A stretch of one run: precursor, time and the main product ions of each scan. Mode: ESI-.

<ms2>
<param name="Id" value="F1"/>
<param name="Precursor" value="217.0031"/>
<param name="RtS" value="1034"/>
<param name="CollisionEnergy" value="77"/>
<mz>49.8651 59.0138 85.6195 99.6299 174.9925 215.1534</mz>
<height>13 100 13 15 27 14</height>
</ms2>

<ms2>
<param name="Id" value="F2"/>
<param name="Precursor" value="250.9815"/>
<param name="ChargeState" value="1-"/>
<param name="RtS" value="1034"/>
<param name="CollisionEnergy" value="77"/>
<mz>57.0447 69.3281 96.0129 103.7844 168.5411 195.9749</mz>
<height>86 87 93 100 89 93</height>
</ms2>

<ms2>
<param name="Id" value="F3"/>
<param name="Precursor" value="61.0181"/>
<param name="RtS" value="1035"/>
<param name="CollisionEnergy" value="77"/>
<mz>60.9929 61.0181</mz>
<height>1 100</height>
</ms2>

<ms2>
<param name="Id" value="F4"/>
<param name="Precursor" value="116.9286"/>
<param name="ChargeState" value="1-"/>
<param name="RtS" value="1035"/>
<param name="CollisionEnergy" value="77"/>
<mz>59.0136 73.0295 87.9710 99.9258 116.9286</mz>
<height>2 6 1 37 100</height>
</ms2>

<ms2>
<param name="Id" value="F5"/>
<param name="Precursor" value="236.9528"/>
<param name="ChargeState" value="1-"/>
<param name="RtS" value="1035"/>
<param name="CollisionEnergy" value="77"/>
<mz>59.0137 62.8952 76.9707 77.8712 99.9257 100.9337 116.9286 162.9164 194.9827</mz>
<height>4 3 3 4 39 7 100 5 4</height>
</ms2>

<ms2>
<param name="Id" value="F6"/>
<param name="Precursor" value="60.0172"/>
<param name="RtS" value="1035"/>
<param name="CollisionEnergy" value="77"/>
<mz>60.0173</mz>
<height>100</height>
</ms2>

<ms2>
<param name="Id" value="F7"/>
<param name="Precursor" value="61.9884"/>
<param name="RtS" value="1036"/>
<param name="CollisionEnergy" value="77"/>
<mz>45.9935 61.9884</mz>
<height>6 100</height>
</ms2>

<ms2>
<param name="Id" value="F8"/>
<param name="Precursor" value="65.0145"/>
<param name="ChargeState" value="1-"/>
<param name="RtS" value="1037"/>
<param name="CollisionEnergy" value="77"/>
<mz>51.2330 65.0146</mz>
<height>2 100</height>
</ms2>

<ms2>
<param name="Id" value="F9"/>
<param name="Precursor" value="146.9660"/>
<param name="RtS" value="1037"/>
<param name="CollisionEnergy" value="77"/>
<mz>42.1098 55.5831 60.8651 61.9884 68.6950 84.3110 89.5160 97.1812</mz>
<height>5 6 6 100 6 6 6 7</height>
</ms2>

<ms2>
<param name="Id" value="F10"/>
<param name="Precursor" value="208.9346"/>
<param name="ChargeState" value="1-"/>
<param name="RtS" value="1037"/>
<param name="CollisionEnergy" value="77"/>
<mz>69.2709 69.6101 72.8615 82.0395 98.0189 105.1168 124.3544</mz>
<height>95 83 80 91 91 100 85</height>
</ms2>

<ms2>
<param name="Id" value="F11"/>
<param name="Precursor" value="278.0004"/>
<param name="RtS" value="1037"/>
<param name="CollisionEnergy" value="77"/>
<mz>56.3883 61.9885 63.2908 111.8148 120.0323 166.2302</mz>
<height>58 100 57 63 59 57</height>
</ms2>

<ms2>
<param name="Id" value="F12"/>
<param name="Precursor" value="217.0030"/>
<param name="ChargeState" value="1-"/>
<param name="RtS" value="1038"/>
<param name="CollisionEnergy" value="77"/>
<mz>48.7669 53.8508 58.6268 59.0139 174.9928</mz>
<height>10 10 14 100 27</height>
</ms2>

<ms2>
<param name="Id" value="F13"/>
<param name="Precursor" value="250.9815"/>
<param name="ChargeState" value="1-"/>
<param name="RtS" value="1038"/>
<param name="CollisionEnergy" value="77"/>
<mz>57.0152 84.0090 225.6962</mz>
<height>96 100 94</height>
</ms2>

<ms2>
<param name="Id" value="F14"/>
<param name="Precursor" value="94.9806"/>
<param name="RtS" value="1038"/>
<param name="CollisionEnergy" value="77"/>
<mz>76.9701 94.9808</mz>
<height>100 51</height>
</ms2>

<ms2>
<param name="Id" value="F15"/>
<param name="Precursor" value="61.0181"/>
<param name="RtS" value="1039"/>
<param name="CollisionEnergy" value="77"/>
<mz>60.9932 61.0181</mz>
<height>1 100</height>
</ms2>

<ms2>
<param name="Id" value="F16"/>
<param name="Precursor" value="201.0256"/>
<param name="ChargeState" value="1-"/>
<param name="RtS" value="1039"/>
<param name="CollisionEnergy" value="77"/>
<mz>52.9643 59.0139 110.0573 157.0361 201.0268</mz>
<height>3 100 3 5 7</height>
</ms2>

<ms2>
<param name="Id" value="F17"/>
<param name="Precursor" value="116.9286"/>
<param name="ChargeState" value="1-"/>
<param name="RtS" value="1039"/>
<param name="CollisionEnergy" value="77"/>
<mz>59.0139 73.0295 90.0095 99.9260 116.9286</mz>
<height>1 6 2 35 100</height>
</ms2>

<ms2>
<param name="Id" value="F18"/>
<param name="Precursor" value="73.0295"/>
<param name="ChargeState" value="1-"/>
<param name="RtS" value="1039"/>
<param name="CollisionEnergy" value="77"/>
<mz>43.9012 73.0296</mz>
<height>6 100</height>
</ms2>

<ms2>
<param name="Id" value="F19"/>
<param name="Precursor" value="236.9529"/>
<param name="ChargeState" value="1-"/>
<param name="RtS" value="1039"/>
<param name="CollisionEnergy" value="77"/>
<mz>77.0195 99.9260 116.9286 162.9165 194.9825 201.7618 202.9837</mz>
<height>4 32 100 6 5 4 4</height>
</ms2>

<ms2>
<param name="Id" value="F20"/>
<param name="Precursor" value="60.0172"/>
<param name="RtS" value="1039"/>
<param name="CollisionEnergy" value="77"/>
<mz>60.0172</mz>
<height>100</height>
</ms2>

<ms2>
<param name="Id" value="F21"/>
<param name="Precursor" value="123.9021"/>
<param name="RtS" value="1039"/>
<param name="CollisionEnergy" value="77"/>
<mz>82.0416 94.0300 120.8323 123.9021</mz>
<height>12 11 8 100</height>
</ms2>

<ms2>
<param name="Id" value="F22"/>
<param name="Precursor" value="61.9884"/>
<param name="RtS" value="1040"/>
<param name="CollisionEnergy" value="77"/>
<mz>45.9935 61.9884</mz>
<height>7 100</height>
</ms2>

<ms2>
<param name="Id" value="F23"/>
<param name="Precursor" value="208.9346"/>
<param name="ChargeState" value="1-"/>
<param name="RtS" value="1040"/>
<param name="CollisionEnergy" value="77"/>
<mz>51.1037 63.8430 97.6283 122.4944 132.9760 154.9483 190.4340</mz>
<height>58 55 60 59 60 100 58</height>
</ms2>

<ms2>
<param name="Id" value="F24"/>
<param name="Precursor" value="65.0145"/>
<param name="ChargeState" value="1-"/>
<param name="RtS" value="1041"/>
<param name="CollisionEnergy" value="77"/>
<mz>64.0067 65.0146</mz>
<height>5 100</height>
</ms2>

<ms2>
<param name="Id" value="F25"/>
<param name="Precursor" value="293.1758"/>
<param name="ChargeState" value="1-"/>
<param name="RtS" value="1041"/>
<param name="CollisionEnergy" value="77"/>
<mz>94.8620 112.0865 119.0928 123.0334 192.1168 220.1462 221.1552 236.1051 274.8805</mz>
<height>10 9 9 9 12 39 100 65 57</height>
</ms2>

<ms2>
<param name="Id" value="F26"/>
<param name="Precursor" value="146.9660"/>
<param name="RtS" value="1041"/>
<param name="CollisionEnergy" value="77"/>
<mz>61.9884 72.9072</mz>
<height>100 6</height>
</ms2>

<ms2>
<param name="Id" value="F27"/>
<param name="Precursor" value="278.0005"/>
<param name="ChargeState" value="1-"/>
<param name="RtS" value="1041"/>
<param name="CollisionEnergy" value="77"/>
<mz>61.9885 65.6777 122.3855 158.3710</mz>
<height>100 65 64 57</height>
</ms2>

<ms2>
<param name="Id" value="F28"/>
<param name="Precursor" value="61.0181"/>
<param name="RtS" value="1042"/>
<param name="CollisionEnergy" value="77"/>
<mz>41.9612 61.0181</mz>
<height>1 100</height>
</ms2>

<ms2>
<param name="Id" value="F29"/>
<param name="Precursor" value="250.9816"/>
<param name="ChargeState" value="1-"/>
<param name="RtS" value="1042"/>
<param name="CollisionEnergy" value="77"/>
<mz>196.9943</mz>
<height>100</height>
</ms2>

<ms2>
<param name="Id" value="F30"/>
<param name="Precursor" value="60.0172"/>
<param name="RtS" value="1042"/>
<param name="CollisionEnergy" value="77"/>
<mz>59.9855 60.0173</mz>
<height>1 100</height>
</ms2>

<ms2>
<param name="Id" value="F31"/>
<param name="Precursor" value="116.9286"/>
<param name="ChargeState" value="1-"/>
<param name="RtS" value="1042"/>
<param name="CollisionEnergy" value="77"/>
<mz>67.9336 73.0297 99.9261 116.9288</mz>
<height>2 5 35 100</height>
</ms2>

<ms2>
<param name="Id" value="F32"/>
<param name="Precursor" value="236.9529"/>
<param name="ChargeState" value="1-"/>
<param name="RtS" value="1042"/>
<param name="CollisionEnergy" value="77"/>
<mz>89.9920 99.9260 100.9339 116.9287 162.9184 194.9825</mz>
<height>3 31 4 100 4 4</height>
</ms2>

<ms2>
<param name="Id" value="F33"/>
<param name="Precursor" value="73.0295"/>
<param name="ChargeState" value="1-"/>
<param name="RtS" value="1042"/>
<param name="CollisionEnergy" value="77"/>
<mz>43.8149 73.0296</mz>
<height>5 100</height>
</ms2>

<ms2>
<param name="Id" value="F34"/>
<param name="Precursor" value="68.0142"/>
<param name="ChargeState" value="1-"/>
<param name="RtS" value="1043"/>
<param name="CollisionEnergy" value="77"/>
<mz>50.0037 68.0143</mz>
<height>65 100</height>
</ms2>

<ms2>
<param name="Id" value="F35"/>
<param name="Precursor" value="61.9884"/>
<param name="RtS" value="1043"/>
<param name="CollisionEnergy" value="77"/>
<mz>45.9935 61.9884</mz>
<height>6 100</height>
</ms2>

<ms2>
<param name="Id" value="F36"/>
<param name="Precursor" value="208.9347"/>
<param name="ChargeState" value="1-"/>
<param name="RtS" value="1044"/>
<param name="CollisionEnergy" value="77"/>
<mz>63.2222 64.3538 91.0286 122.7211 137.4577 154.9487 183.9764</mz>
<height>93 83 87 85 100 90 85</height>
</ms2>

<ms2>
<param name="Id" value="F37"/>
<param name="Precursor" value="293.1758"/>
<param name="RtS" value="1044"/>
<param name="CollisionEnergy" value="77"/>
<mz>71.0139 189.1973 220.1464 221.1545 236.1052 274.8811 279.2746</mz>
<height>9 8 46 100 40 43 7</height>
</ms2>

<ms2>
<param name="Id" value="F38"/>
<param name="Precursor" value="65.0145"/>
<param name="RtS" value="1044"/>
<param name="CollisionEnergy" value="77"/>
<mz>64.0068 65.0146</mz>
<height>4 100</height>
</ms2>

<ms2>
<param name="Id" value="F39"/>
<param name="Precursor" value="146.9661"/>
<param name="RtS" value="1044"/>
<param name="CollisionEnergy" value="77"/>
<mz>45.9934 50.9286 60.0375 61.9885 85.0296 103.8590</mz>
<height>10 7 6 100 8 6</height>
</ms2>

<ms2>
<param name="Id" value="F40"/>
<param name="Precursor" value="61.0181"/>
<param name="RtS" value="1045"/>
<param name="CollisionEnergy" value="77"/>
<mz>60.9933 61.0181</mz>
<height>1 100</height>
</ms2>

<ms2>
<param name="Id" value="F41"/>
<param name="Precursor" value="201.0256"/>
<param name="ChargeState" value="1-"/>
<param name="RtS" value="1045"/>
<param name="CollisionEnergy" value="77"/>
<mz>49.1035 59.0139 63.4933 93.2912 157.0361 174.6917 201.0262</mz>
<height>2 100 2 2 6 2 4</height>
</ms2>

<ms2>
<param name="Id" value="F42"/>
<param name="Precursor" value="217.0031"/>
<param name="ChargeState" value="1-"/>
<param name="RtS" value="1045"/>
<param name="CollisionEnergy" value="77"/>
<mz>59.0140 71.5565 115.5600 174.9925 181.6152</mz>
<height>100 9 12 23 12</height>
</ms2>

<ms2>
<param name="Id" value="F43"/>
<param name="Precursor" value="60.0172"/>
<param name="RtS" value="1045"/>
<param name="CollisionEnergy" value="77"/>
<mz>60.0173</mz>
<height>100</height>
</ms2>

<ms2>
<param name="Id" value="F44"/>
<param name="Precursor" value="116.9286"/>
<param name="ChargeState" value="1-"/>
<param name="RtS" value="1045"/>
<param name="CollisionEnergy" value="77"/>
<mz>70.6485 73.0295 85.2879 99.9259 116.9287</mz>
<height>2 5 1 38 100</height>
</ms2>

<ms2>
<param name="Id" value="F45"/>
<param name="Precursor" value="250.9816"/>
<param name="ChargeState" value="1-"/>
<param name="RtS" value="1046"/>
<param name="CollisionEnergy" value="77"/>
<mz>51.4122 52.7285 62.7976 65.8214 65.9638 87.2370 122.4116 131.7679</mz>
<height>85 78 81 97 100 96 85 96</height>
</ms2>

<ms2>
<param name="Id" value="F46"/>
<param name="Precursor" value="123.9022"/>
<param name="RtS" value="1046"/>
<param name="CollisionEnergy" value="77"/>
<mz>41.0145 82.0413 94.0302 123.9023</mz>
<height>16 12 18 100</height>
</ms2>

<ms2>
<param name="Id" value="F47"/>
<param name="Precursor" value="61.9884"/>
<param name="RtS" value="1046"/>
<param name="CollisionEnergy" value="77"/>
<mz>45.9935 61.9884</mz>
<height>7 100</height>
</ms2>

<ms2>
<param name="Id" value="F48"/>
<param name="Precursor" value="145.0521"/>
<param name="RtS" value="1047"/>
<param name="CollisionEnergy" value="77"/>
<mz>43.9305 46.4754</mz>
<height>100 97</height>
</ms2>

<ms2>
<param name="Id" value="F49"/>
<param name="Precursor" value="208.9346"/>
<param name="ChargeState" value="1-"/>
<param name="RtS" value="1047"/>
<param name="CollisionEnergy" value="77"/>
<mz>50.8728 78.6623 81.9594 82.1560 85.1667 104.4046 117.3406 194.0580 207.1988</mz>
<height>98 95 86 91 87 92 95 100 94</height>
</ms2>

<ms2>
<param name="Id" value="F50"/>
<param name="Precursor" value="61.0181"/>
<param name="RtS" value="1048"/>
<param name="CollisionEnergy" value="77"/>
<mz>60.9932 61.0181</mz>
<height>1 100</height>
</ms2>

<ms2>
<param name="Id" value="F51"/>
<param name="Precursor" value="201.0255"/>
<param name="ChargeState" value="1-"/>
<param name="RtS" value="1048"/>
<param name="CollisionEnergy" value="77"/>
<mz>59.0139 79.6236 157.0364 159.3018 201.0258</mz>
<height>100 2 7 2 6</height>
</ms2>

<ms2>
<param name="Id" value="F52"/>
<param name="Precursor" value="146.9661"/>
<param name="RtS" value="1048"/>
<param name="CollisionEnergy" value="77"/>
<mz>50.8622 61.9885 67.8856 143.8179</mz>
<height>6 100 7 6</height>
</ms2>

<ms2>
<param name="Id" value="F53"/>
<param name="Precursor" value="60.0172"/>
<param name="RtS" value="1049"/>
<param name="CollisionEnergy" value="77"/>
<mz>60.0173</mz>
<height>100</height>
</ms2>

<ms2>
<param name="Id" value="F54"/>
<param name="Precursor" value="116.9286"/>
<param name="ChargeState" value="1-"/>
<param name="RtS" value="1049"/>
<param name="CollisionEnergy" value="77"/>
<mz>73.0296 90.0094 99.9260 116.9287</mz>
<height>6 2 40 100</height>
</ms2>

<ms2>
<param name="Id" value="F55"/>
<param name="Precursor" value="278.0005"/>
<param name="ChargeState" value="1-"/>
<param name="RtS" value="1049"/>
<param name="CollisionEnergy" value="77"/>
<mz>59.8524 61.9884 64.1087 66.6075 83.4772 94.7290 109.1387 137.6642 268.9122</mz>
<height>73 100 94 81 66 77 66 79 76</height>
</ms2>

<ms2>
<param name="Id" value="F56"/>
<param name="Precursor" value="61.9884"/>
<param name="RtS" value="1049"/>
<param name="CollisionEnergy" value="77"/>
<mz>45.9935 61.9884</mz>
<height>7 100</height>
</ms2>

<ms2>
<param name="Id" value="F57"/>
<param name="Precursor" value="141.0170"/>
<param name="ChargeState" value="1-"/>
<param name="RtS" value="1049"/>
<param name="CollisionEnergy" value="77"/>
<mz>59.0139</mz>
<height>100</height>
</ms2>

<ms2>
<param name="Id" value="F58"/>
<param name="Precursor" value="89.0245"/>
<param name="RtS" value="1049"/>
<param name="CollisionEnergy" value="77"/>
<mz>43.0189 89.0245</mz>
<height>34 100</height>
</ms2>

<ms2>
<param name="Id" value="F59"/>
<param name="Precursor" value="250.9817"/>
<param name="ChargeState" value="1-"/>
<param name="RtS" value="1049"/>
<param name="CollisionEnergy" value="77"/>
<mz>78.9997 235.2927</mz>
<height>100 95</height>
</ms2>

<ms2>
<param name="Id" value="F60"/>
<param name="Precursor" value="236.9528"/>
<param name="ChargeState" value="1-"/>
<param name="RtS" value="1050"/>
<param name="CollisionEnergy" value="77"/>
<mz>76.9700 99.9260 116.9286 168.8015 194.9826</mz>
<height>5 35 100 3 5</height>
</ms2>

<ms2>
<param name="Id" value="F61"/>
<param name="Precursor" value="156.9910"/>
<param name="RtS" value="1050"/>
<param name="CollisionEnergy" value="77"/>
<mz>41.0650 59.0139</mz>
<height>9 100</height>
</ms2>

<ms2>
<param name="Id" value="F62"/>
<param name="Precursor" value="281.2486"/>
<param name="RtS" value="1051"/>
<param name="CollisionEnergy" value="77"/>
<mz>70.4671 135.0674 170.3555 281.2467</mz>
<height>18 16 20 100</height>
</ms2>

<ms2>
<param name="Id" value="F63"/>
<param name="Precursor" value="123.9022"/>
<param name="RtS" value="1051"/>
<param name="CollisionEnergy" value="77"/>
<mz>47.9816 94.0302 123.9022</mz>
<height>7 12 100</height>
</ms2>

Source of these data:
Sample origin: Escherichia coli
Mass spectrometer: Thermo Orbitrap Exploris 240
Material: bacterial cell pellet
Time: 2 h
Strain: clinical isolate
Dose: 4x MIC
Dataset: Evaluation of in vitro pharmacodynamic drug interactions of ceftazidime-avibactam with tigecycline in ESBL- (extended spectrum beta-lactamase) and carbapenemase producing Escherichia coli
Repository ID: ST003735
